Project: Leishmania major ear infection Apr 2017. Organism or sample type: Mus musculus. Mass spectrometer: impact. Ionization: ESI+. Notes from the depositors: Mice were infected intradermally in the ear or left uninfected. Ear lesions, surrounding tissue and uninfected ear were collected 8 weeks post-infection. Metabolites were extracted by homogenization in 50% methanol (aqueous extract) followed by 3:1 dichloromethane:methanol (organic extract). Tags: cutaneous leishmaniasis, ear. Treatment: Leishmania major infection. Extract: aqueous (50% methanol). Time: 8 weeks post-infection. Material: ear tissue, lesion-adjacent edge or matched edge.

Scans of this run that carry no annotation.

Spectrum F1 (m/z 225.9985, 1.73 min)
  m/z (Th) height (%)
---------------------
    84.088         15
    84.968         29
   134.936         13
   135.954         13
   156.977         20
   170.967         16
   174.990        100
   181.958         14
   184.976         20
   186.973         13

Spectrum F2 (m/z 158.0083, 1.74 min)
  m/z (Th) height (%)
---------------------
    97.014         12
   104.005          8
   106.969          4
   124.980         12
   125.010          6
   133.985         46
   142.990        100
   143.994          8
   151.995          7
   152.958          6

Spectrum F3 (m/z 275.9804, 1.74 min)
  m/z (Th) height (%)
---------------------
    84.967         10
   152.956          9
   186.938          9
   191.020         17
   213.921          8
   216.946         12
   234.955        100
   235.959         10
   236.951         12
   252.965         43

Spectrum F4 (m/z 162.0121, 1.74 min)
  m/z (Th) height (%)
---------------------
    84.967         29
    90.953         24
    97.002         30
   102.977         18
   116.977         15
   123.013         21
   124.979         25
   133.985         40
   142.987        100
   143.991         59

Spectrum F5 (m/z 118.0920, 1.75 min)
  m/z (Th) height (%)
---------------------
    90.955          6
    94.997         14
    95.053         13
    95.077          6
    97.002         12
    98.953          6
   104.002        100
   106.001         15
   113.007         15
   118.093         13

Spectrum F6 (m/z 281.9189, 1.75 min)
  m/z (Th) height (%)
---------------------
   200.950          6
   203.941          7
   237.883         12
   245.896         20
   261.910         12
   263.908        100
   265.013          8
   265.904          8
   269.919          8
   281.915         25

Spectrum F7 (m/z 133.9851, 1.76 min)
  m/z (Th) height (%)
---------------------
    84.967         13
    90.956         14
    97.015         19
   104.005         24
   106.972         20
   113.011          9
   115.963          9
   116.937         14
   124.977         23
   133.985        100

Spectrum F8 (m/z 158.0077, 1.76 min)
  m/z (Th) height (%)
---------------------
    79.004         10
    97.015          9
   104.002         19
   124.979         17
   125.009         12
   133.985         40
   134.986         12
   142.990        100
   143.989         10
   152.957          7

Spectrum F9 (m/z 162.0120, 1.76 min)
  m/z (Th) height (%)
---------------------
    84.969         17
    94.997         12
   104.003         39
   113.987          8
   116.978         12
   124.984         20
   125.973          9
   133.985         54
   142.990        100
   152.958         17

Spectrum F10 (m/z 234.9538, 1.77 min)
  m/z (Th) height (%)
---------------------
    90.956          7
   168.930         10
   179.026          9
   186.940         13
   198.920         10
   203.941          8
   204.960          9
   212.966          9
   216.949         17
   234.952        100

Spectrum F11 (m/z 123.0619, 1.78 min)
  m/z (Th) height (%)
---------------------
    78.043         15
    79.064          7
    80.048         27
    93.027          7
    96.052         20
    98.997          9
   104.001         14
   106.032         10
   107.994         10
   123.060        100

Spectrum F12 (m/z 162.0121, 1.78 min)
  m/z (Th) height (%)
---------------------
    97.015         16
   104.003         43
   108.019         16
   113.006         34
   117.007         18
   123.007         24
   125.966         17
   133.986         94
   142.991        100
   154.965         18

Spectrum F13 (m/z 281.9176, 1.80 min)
  m/z (Th) height (%)
---------------------
    84.964          7
   204.946         10
   231.946          6
   236.942          6
   245.895         14
   261.914          6
   263.910        100
   264.906         10
   265.005          7
   281.917         17

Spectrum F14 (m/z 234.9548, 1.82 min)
  m/z (Th) height (%)
---------------------
    97.975          7
   125.007          6
   145.075          6
   168.931         10
   178.926          7
   198.933         10
   201.929          9
   203.946         13
   204.948         13
   234.955        100

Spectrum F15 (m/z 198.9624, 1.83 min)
  m/z (Th) height (%)
---------------------
    84.967         58
    97.036         15
   152.956         22
   156.964         20
   170.967         19
   174.981        100
   176.985         38
   188.982         24
   192.988         49
   194.998         42

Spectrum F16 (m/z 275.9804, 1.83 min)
  m/z (Th) height (%)
---------------------
   114.964          7
   134.948          6
   176.946          8
   186.943          6
   216.945         21
   234.955        100
   235.954         16
   236.959          6
   252.964         49
   254.958         11

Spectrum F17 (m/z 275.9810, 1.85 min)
  m/z (Th) height (%)
---------------------
    84.966         16
   170.968          8
   198.933         13
   200.950          8
   203.941          8
   216.944         13
   234.954        100
   235.950         16
   248.941          8
   252.964         43

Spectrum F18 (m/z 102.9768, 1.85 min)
  m/z (Th) height (%)
---------------------
    84.967        100
    89.967          9
    94.998         16
    98.868          5

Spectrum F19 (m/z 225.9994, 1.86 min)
  m/z (Th) height (%)
---------------------
    84.970         13
    90.955         13
   114.925         12
   135.000         13
   136.959         33
   152.961         21
   172.979         13
   174.987        100
   184.976         18
   207.987         14

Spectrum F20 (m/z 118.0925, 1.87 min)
  m/z (Th) height (%)
---------------------
    78.990          6
    84.966          7
    85.995         11
    95.001         48
    96.999         17
   104.002        100
   105.001         11
   110.988         14
   113.008         14
   118.092         42

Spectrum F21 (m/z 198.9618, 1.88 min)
  m/z (Th) height (%)
---------------------
    84.967         37
    97.015         18
   116.939         12
   156.977         25
   158.975         15
   170.965         19
   174.982        100
   175.977         14
   176.983         31
   192.987         14

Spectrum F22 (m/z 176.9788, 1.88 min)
  m/z (Th) height (%)
---------------------
    79.005         25
    84.967         53
    88.960         48
   106.997         22
   125.004         16
   140.966         22
   149.017         21
   170.968         20
   174.986         19
   176.983        100

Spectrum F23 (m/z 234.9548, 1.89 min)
  m/z (Th) height (%)
---------------------
   169.934          9
   185.933          8
   186.937          7
   187.942          9
   198.932         21
   201.929          9
   204.952         21
   212.932          8
   216.942         39
   234.956        100

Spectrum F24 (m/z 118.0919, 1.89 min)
  m/z (Th) height (%)
---------------------
    76.987         12
    78.992          5
    85.993          8
    94.997         12
    97.000          5
    97.038          6
   104.001        100
   105.002          4
   105.999          8
   108.994          5

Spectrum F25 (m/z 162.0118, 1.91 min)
  m/z (Th) height (%)
---------------------
    84.966         21
    90.952         14
    95.004         11
    99.031         13
   104.005         13
   115.975         17
   133.985         36
   135.113         13
   142.991        100
   152.956         15

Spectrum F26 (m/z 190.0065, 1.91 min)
  m/z (Th) height (%)
---------------------
    84.966        100
    96.019         14
   107.979         12
   126.017         15
   134.946         27
   134.977         17
   152.954         19
   158.976         15
   170.938         12
   170.969         22

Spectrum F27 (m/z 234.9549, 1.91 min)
  m/z (Th) height (%)
---------------------
   154.989          6
   178.925         13
   186.939         10
   199.007          7
   201.931         17
   203.941         12
   204.949         11
   213.935          6
   216.950         17
   234.954        100

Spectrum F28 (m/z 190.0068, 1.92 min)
  m/z (Th) height (%)
---------------------
    79.028         11
    84.967        100
    95.023         15
   102.974         18
   116.997          8
   120.987          8
   144.010          9
   144.083         13
   156.992          8
   170.963         19

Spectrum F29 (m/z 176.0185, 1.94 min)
  m/z (Th) height (%)
---------------------
    84.967        100
    88.028         21
    97.012         37
   106.998         21
   120.957         20
   125.011         33
   146.998         20
   156.973         22
   158.973         21
   170.970         23

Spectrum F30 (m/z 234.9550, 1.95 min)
  m/z (Th) height (%)
---------------------
    84.965         16
   152.961         16
   169.933         13
   186.938         40
   195.917         15
   198.933         18
   204.950         21
   216.945         35
   231.933         18
   234.954        100
